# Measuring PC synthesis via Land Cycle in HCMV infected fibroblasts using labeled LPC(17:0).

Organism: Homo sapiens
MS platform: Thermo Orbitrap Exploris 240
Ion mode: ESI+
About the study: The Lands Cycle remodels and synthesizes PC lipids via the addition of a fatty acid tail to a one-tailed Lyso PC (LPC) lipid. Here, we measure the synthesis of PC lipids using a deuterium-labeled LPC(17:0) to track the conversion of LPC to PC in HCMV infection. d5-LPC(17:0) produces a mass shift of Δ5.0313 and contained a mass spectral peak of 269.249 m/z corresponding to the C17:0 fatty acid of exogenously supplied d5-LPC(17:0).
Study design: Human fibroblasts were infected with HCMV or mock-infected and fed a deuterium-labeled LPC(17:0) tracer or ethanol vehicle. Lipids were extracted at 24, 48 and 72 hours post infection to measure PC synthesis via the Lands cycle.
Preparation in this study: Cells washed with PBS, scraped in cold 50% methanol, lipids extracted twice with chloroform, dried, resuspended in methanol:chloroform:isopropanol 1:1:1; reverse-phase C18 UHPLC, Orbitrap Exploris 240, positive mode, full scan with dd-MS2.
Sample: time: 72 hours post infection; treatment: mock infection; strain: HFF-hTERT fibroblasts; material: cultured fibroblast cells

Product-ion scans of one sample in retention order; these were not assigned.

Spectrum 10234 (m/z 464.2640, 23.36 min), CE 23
106.0843|999
147.0220|906
151.8577|868
152.0526|853
99.0191|814

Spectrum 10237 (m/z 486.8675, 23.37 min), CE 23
228.9689|999
461.3142|766
474.4955|669
137.8791|657
364.9128|633
87.0368|592
277.2548|574

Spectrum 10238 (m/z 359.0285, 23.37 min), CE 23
102.6967|999
53.3059|945
59.7702|937
99.0434|897
291.2704|888
68.4688|877
134.5356|805

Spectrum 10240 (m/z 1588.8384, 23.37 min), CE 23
1261.4229|999
1342.5039|964
181.6956|873
1143.8196|869
314.4300|855
190.5618|788
170.7748|769
191.3127|751
176.1547|740

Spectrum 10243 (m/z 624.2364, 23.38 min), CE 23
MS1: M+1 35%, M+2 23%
112.9577|999
159.1718|939
110.8484|937
110.0030|928
80.9013|913
228.9619|877
283.7354|864
261.9371|847
96.9354|809
71.9054|792

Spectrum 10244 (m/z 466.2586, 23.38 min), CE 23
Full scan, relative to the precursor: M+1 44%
302.0443|999
328.6914|971
250.2582|862
160.1600|824

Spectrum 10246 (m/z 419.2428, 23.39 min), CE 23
203.0851|999
249.0515|265
245.2876|245
116.9866|228
108.8748|228
281.3442|227
87.0962|215
105.9176|210
250.0642|206
54.9587|205
85.9321|196

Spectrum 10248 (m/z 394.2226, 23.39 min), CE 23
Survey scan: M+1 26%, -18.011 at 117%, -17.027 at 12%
202.0894|999
88.9783|608
228.9596|485
274.0538|471
110.8797|468
362.3821|432
96.1135|417
372.7027|415

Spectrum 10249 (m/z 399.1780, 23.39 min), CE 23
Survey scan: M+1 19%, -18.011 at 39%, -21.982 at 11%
399.1776|999
115.0868|24
74.8901|23
184.9357|23
98.0940|19

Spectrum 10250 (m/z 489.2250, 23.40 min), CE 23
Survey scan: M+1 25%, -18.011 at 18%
489.2248|999
202.0659|93
228.9694|74
149.9219|58
275.9095|51
129.1266|51
247.9639|50
276.1007|48
162.9073|48
71.0757|47
144.1869|45

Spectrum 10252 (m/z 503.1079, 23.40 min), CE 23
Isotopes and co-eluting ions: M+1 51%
415.0370|999
299.0618|816
149.0448|624
281.0510|612
454.9948|522
278.9724|441
144.9203|436
401.4143|435
215.0434|428
436.3055|404

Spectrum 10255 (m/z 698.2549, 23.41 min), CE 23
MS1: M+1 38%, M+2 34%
88.9783|999
295.1036|952
536.3174|808
221.0844|799
438.3413|734
615.4047|670
302.7892|667

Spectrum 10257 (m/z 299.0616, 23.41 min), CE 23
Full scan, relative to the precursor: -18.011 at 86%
228.9649|999
175.1398|593
64.0540|556

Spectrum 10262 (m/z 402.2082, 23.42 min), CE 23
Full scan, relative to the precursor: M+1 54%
188.8748|999
286.8894|871
94.9397|846
220.0659|817
80.9447|807

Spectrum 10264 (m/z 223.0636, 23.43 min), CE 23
223.0638|999
71.5416|268
52.3490|246
74.4008|220
214.1360|215
80.8438|194

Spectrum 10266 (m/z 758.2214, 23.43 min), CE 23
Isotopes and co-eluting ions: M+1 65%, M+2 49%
299.0617|999
429.0883|613
503.1077|537
415.0372|405
359.0287|375
355.0698|367
281.0515|343
239.0954|182
221.0847|162
225.0435|132
149.0449|107
80.9479|99
299.0821|89
295.1025|89
228.9646|85
167.0558|83
413.8390|57
563.0708|51
149.8547|46
744.1122|45

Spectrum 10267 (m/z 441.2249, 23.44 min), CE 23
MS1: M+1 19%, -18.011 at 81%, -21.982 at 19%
441.2246|999
228.9685|37
341.0724|30
201.8919|29
95.0175|27

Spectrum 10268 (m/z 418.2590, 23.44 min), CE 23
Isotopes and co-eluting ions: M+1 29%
228.9652|999
349.9903|808
249.8957|780
270.0658|776
100.9080|746

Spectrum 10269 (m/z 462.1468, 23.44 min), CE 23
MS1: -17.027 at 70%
228.9583|999
228.9739|825
113.0033|368
90.9009|345

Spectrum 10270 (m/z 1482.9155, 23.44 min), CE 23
522.1674|999
533.2440|945
221.0730|899
221.8639|873

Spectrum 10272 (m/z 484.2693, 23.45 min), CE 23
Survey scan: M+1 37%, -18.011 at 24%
484.2755|999
234.9330|515
228.9716|492
162.1662|490
135.9207|430
371.9940|430
214.0321|429
71.9721|409

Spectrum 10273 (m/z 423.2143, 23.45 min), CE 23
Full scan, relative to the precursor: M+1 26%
423.2139|999
202.0660|140
81.0113|62
296.8440|56

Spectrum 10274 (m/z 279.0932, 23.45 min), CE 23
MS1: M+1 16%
279.0931|999
202.0894|104
228.9648|83
163.0747|52
129.1503|47
218.1517|46

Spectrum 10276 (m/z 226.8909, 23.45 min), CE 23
155.0050|999
124.9338|934
85.1150|913
143.0363|901
55.9660|873
137.1013|823

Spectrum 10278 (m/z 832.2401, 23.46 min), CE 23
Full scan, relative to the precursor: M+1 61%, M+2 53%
355.0696|999
299.0622|360
429.0900|225
415.0346|141
221.0844|129
281.0511|124
228.9690|122
225.0424|107
633.8199|97
149.0454|86
141.9422|83
157.1855|81
107.8694|81
412.9811|78
98.8997|77

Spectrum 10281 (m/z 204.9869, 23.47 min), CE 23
204.9870|999
202.0895|258
88.9782|228
122.1278|130

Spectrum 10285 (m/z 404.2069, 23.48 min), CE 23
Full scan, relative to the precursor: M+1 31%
160.6909|999
291.3448|911
87.7154|885
57.6578|864
54.8147|857
150.8208|840
176.8993|830
146.6749|790

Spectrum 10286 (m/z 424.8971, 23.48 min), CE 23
228.9644|999
230.0667|856
120.9426|771
123.1636|771
374.2365|765

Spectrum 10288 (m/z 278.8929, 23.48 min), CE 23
218.5030|999
144.6141|874
72.3025|838
93.4421|807
67.9893|769
50.3143|753
64.8339|747
71.9149|730

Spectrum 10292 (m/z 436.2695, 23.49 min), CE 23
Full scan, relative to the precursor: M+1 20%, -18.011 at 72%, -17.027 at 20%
228.9600|999
365.6339|968
424.2618|848
51.4235|841
150.8452|793
134.2850|783
201.6511|778

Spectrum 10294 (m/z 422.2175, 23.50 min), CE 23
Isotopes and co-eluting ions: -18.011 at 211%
202.0777|999
55.0233|245
87.9272|178
100.1227|174
82.9462|173

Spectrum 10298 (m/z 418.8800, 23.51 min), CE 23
202.0773|999
203.0811|195
148.0226|184
231.7686|163

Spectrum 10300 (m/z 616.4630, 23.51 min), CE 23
202.0779|999
95.0207|165
89.9579|161
450.1415|152
446.9930|145

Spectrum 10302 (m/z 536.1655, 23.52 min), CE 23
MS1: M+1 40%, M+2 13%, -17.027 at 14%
202.0778|999
299.0612|257
228.9687|208
281.0513|189
295.7257|169
203.0826|163
416.3218|159
145.8837|158
146.1846|154
113.9045|152
64.9687|145

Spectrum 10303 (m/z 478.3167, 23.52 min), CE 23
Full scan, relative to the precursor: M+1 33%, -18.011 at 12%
202.0778|999
203.0857|226
228.9647|223
180.9603|204
75.9463|196
230.8645|192
132.1137|189
203.0280|189
265.7553|185

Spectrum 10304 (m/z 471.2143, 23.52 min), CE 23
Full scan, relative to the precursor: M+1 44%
202.0780|999
471.2147|672
125.0437|174
459.7349|158
115.8771|158

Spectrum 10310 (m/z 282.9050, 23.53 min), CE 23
202.0778|999
228.9718|352
250.8479|177
240.2323|170
89.9072|169
194.9742|155
73.0472|149
224.7767|148
165.1446|143
183.0412|140

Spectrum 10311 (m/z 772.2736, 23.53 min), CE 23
202.0780|999
228.9614|880
110.1142|178
355.8765|175
372.8070|174
237.1915|166
90.0685|158

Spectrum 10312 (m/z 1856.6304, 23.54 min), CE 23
202.0777|999
1638.2726|237
840.9201|221
1018.3893|221
1751.5972|218
615.8493|200
386.2183|198
153.0111|194
753.9568|185
368.7688|175
391.6966|172
301.6509|171

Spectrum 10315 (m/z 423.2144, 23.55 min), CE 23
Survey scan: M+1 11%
228.9661|999
159.6693|191
59.6166|183
183.4389|183
276.0475|178
52.5948|176
172.5556|169
177.4389|164
51.2204|164

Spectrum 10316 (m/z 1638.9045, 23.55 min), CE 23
228.9658|999
574.7518|205
410.1343|203
757.8986|174
1005.4907|173
181.5939|166
443.1358|166
1469.2833|161
175.3500|157

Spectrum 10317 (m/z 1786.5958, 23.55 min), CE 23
228.9622|999
655.9656|208
349.2212|195
510.4091|187
491.9794|177
306.4858|171
399.3576|167
168.1248|162
188.1687|162
397.3517|156

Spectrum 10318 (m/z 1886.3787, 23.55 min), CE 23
731.0426|999
1287.6733|981
635.2661|888
628.4021|880
199.5421|835
279.6776|831
990.4073|797
823.5863|791
588.7593|787
164.6816|776
700.5986|764

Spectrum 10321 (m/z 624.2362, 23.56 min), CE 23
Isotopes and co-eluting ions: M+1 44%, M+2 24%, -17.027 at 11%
236.0087|999
604.9985|985
508.2198|958
90.1158|942
420.8760|908
141.9231|844

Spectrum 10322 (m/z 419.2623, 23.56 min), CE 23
228.9688|999
109.0100|534
165.2124|513
50.9100|470

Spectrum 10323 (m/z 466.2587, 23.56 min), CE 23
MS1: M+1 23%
228.9664|999
190.9771|848
120.1137|801
259.9385|730
296.0224|664
222.8613|636

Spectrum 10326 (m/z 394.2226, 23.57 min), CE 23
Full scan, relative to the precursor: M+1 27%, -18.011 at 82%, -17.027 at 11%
202.0658|999
228.9655|510
227.7971|470
168.8985|468
60.9614|466
125.0637|443
335.8060|440
177.1558|402

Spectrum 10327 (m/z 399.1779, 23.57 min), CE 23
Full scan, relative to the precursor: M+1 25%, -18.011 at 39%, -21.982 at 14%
399.1779|999
228.9637|33
76.9007|27
113.0631|26
214.9967|22
91.8678|21
115.9758|21
392.9474|19
134.0945|18

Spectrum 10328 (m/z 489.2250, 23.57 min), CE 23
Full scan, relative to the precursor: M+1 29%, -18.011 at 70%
489.2243|999
228.9688|154
107.8838|53
412.3213|52
369.1134|48

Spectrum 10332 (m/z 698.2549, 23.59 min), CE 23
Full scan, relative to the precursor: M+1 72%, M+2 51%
191.8273|999
408.9286|998
644.8805|997
239.0934|959
260.1031|945
423.9789|941
191.8391|931
137.8411|910
76.0600|907
587.3885|894
281.8458|859

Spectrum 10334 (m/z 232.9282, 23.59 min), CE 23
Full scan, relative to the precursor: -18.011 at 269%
110.8639|999
161.9672|985
227.9688|927
181.0311|910
136.9509|868
177.1213|867
102.1280|803
